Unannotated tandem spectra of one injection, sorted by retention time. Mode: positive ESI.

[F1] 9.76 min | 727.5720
109.0754 6
460.4023 5
663.5016 26
664.5005 7
685.4366 6
724.5678 6
724.6382 11
725.4941 10
725.5581 16
727.5718 999

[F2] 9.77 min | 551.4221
105.0433 224
109.0746 160
119.0602 381
121.0758 267
133.0412 999
133.0778 300
139.0889 172
143.0627 203
145.0791 359
147.0947 287
157.0798 347
159.0954 242
161.1121 232
169.0807 168
171.0971 353
173.1125 193
175.1287 199
177.1442 161
183.0977 176
185.1133 340
191.1235 159
195.0982 180
197.1147 281
199.1303 204
203.1257 519
209.1160 256
211.1309 163
223.1320 173

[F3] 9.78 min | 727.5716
553.4227 5
663.4929 22
664.4974 8
669.5652 7
724.5704 6
725.5093 11
727.5718 999

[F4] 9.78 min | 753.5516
147.0971 8
255.2189 12
283.2516 15
284.2459 8
347.1684 8
353.2574 14
460.9579 9
587.4614 15
588.4702 9
687.4897 13
689.5040 14
750.5331 28
750.5949 24
750.6464 16
751.5338 38
751.6574 9
753.5527 999

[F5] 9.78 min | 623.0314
289.9297 53
331.9505 63
351.9485 118
353.9477 56
393.9645 184
395.9584 51
413.9695 134
415.9663 132
455.9882 139
475.9899 218
477.9843 298
540.0038 999
541.0087 139
558.0175 287
621.4182 72
621.5062 131
623.0317 993

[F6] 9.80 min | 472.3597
107.0591 40
116.0268 783
117.0273 39
118.0227 26
121.0763 30
172.0957 899
173.0986 114
175.1284 24
204.0669 24
236.1504 80
237.1500 25
442.3573 27
469.3847 23
472.3594 999

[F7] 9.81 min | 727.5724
197.0609 38
225.0928 34
384.2440 68
460.3995 94
663.4927 223
664.4965 34
669.5571 230
670.5791 60
685.4443 64
686.4446 50
724.5748 149
724.6494 131
725.5561 882
727.5684 999

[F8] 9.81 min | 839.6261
226.9324 30
241.0778 28
353.2527 64
375.2469 58
464.3113 28
579.2776 36
613.4813 721
614.4813 162
615.4889 31
637.4878 31
688.3697 60
759.5104 28
835.6506 29
836.6077 28
837.0833 37
837.1807 31
837.4967 46
837.6387 383
839.6265 999

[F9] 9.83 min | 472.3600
59.9585 18
116.0271 579
117.0299 64
118.0238 17
166.0629 22
172.0952 691
173.0974 57
174.0897 53
204.0685 21
236.1507 53
237.1466 17
470.3840 14
470.4695 22
472.3599 999

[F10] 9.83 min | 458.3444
59.9568 21
100.0474 45
116.0270 594
118.0232 27
119.0607 31
156.1166 542
157.1199 52
172.0957 671
173.0980 71
174.0900 45
190.1087 22
204.0689 25
408.0120 21
458.3429 999

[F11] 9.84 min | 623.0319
125.9684 43
287.9382 35
289.9329 80
290.9131 66
291.9255 33
329.9490 38
331.9419 70
333.9370 42
351.9490 45
393.9633 137
395.9592 45
413.9680 114
415.9647 74
455.9800 156
457.9759 34
475.9930 182
477.9835 298
540.0043 724
541.0074 122
558.0138 232
559.0185 33
620.4927 38
621.5065 139
623.0307 999

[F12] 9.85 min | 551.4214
95.0577 219
105.0431 282
107.0595 245
119.0608 474
121.0761 441
133.0411 999
133.0774 407
137.0727 206
139.0887 183
143.0626 222
145.0784 456
147.0948 337
157.0797 452
159.0952 392
161.1114 235
169.0807 206
171.0965 439
173.1115 260
175.1293 251
177.1439 224
183.0976 220
185.1139 357
195.0985 200
197.1145 312
199.1301 231
203.1257 507
209.1145 288
211.1309 203

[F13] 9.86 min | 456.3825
57.0388 12
100.0483 119
116.0279 239
117.0287 28
118.0249 14
119.0617 14
156.1166 999
157.1201 103
172.0946 330
204.0696 30
454.3466 13
454.4348 48

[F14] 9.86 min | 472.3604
112.0928 8
116.0275 690
117.0288 48
118.0248 15
119.0269 9
133.0377 8
166.0704 15
172.0955 699
173.0991 108
174.0919 30
204.0723 25
205.0773 11
223.1375 12
236.1484 117
237.1561 9
400.3409 10
404.3096 10
414.4030 10
470.3907 15
470.4764 9
472.3603 999

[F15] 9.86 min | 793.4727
116.0264 12
117.0452 9
133.0785 10
142.9182 7
215.1583 7
219.1606 8
227.1858 8
309.2672 8
313.2598 7
487.2493 48
488.2308 10
515.2410 343
516.2454 128
517.2567 25
533.2515 96
534.2560 58
577.4337 7
594.3945 8
626.3656 9
651.4091 10
726.4234 8
789.5919 11
790.5280 12
790.5750 31
790.6577 13
791.4767 10
791.6031 36
793.4724 999

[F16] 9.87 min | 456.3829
100.0482 182
101.0519 71
116.0275 718
117.0301 43
156.1171 999
157.0811 28
157.1218 58
159.0946 34
172.0953 700
173.0971 118
204.0691 48
454.4349 58
456.3787 89

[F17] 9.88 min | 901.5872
515.2424 18
531.2377 90
532.2393 36
549.2448 15
559.2321 87
560.2350 26
563.2637 108
564.2656 38
575.2605 19
590.2507 34
591.2594 999
592.2622 394
593.2656 97
594.2680 13
608.2646 33
609.2710 146
610.2740 47
622.2800 94
623.2866 276
624.2889 108
625.2864 27
869.5609 172
870.5667 107
871.5697 29
883.5411 11
885.5563 19
899.5380 13
901.5864 302

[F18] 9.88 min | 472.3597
116.0273 536
117.0289 42
118.0266 17
172.0949 746
173.0976 94
174.0916 42
175.0965 12
204.0694 33
236.1479 19
469.3710 11
470.4702 11
472.3599 999

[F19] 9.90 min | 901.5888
503.2378 10
515.2411 23
531.2380 133
532.2410 50
549.2485 11
558.2228 11
559.2327 95
560.2352 37
563.2640 170
564.2681 64
565.2701 14
575.2644 18
590.2513 38
591.2593 999
592.2627 408
593.2663 82
594.2664 12
609.2736 31
610.2730 15
622.2780 96
623.2860 307
624.2889 118
625.2960 27
869.5624 149
870.5646 90
871.5673 28
901.5872 257

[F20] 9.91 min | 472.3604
59.9582 16
116.0273 725
117.0310 62
118.0240 43
172.0958 785
173.0988 67
174.0943 22
204.0693 27
472.3600 999

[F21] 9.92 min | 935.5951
541.2064 44
572.2273 29
573.2408 108
574.2381 80
575.2429 44
579.2625 60
580.2659 56
591.2312 47
596.2769 30
597.2715 69
601.2213 30
607.2539 86
623.2546 29
639.2800 999
640.2856 538
641.2917 92
642.3000 34
656.2802 174
657.2907 589
658.2924 241
659.2910 59
660.2410 177
661.2511 89
662.2424 40
917.5873 192
918.5858 105
919.5943 49
935.5988 386

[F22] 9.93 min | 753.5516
239.2239 12
313.2641 33
314.2662 7
475.3221 8
497.3056 218
498.3082 64
499.3144 10
750.5955 20
751.5811 21
753.5516 999

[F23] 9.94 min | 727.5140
313.2614 17
460.3964 5
487.2963 8
489.2892 8
551.5020 9
555.4357 32
556.4432 6
641.4769 203
642.4799 96
643.4796 18
644.4863 5
685.4360 9
724.5870 8
724.6423 11
725.4990 6
725.5569 11
727.5140 999

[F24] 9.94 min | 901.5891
531.2357 164
532.2351 28
547.2256 46
559.2339 116
560.2429 50
563.2629 110
564.2619 53
565.2610 36
591.2604 999
592.2611 392
593.2666 46
607.2550 211
608.2567 115
609.2722 298
610.2737 113
622.2816 91
623.2834 191
624.2888 118
625.2642 99
626.2761 73
627.2578 80
667.3231 28
837.5640 27
869.5576 61
870.5712 81
885.5606 45
899.6902 52
901.5879 237

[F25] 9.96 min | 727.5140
313.2637 8
555.4346 30
556.4345 9
641.4746 230
642.4798 94
643.4823 17
644.4980 5
724.5797 5
725.5742 10
727.5145 999

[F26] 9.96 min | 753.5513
109.0726 6
239.2197 9
243.0774 5
313.2649 32
339.2763 11
341.2633 6
497.3063 243
498.3114 52
499.3109 7
577.5214 11
578.5155 6
582.2900 7
614.4962 7
749.5836 7
750.5250 12
750.5926 73
750.8597 6
751.3742 5
751.5164 18
751.5759 69
753.5521 999

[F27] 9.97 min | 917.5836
551.2626 999
552.2675 513
553.2701 126
554.2729 22
579.2599 52
580.2629 17
606.2430 21
607.2548 75
608.2567 27
621.2685 13
638.2731 51
639.2819 420
640.2854 186
641.2872 39
753.5510 20
779.5679 59
780.5661 21
829.5541 13
830.5713 90
831.5798 43
832.5783 18
885.5546 32
886.5574 21
917.5839 519

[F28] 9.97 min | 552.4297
105.0430 370
109.0753 409
119.0602 525
121.0754 337
123.0919 593
133.0790 643
145.0785 808
147.0943 510
151.0898 394
157.0801 743
159.0954 673
161.1097 454
171.0970 643
173.1122 379
175.1295 454
183.0977 355
185.1138 707
197.1140 780
203.1627 388
205.1422 591
209.1147 492
211.1321 535
217.1413 551
223.1317 336
239.1639 711
459.3564 999
460.3607 436
550.6249 459

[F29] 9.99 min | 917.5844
479.2393 20
551.2636 999
552.2699 545
553.2723 170
554.2709 32
579.2551 27
580.2582 29
606.2448 35
607.2593 67
608.2488 24
610.2662 27
621.2542 24
638.2747 106
639.2822 434
640.2891 226
641.2830 51
753.5382 21
779.5631 202
780.5746 109
781.5765 44
782.6113 23
830.5728 114
831.5839 84
861.4907 21
885.5550 58
886.5690 28
915.5906 28
917.5865 565

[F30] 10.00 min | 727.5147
142.9158 23
163.0616 12
223.0506 14
287.1443 15
299.0507 14
325.2481 13
355.0605 18
418.3121 13
487.2983 43
488.2924 15
489.2936 29
490.2970 19
555.4312 26
556.4420 14
641.4785 177
642.4777 85
643.4872 26
663.4949 25
664.4830 14
685.4503 18
686.4213 19
724.4334 14
724.5925 30
724.6408 34
725.4208 13
725.5580 43
727.5126 999

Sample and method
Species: Cyanobacteria
Acquired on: maXis
Study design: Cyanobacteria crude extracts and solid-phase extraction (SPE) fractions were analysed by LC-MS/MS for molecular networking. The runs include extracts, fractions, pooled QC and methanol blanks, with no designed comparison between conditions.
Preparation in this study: Extracts and SPE fractions; UltiMate 3000 UPLC, Kinetex 1.7 um C18 column (50x2.1 mm), maXis Impact HD Q-TOF with ESI, Bruker.
Method: C18 reversed phase, ESI, maXis Q-TOF
Data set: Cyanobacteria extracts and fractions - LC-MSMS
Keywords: Cyanobacteria
Repository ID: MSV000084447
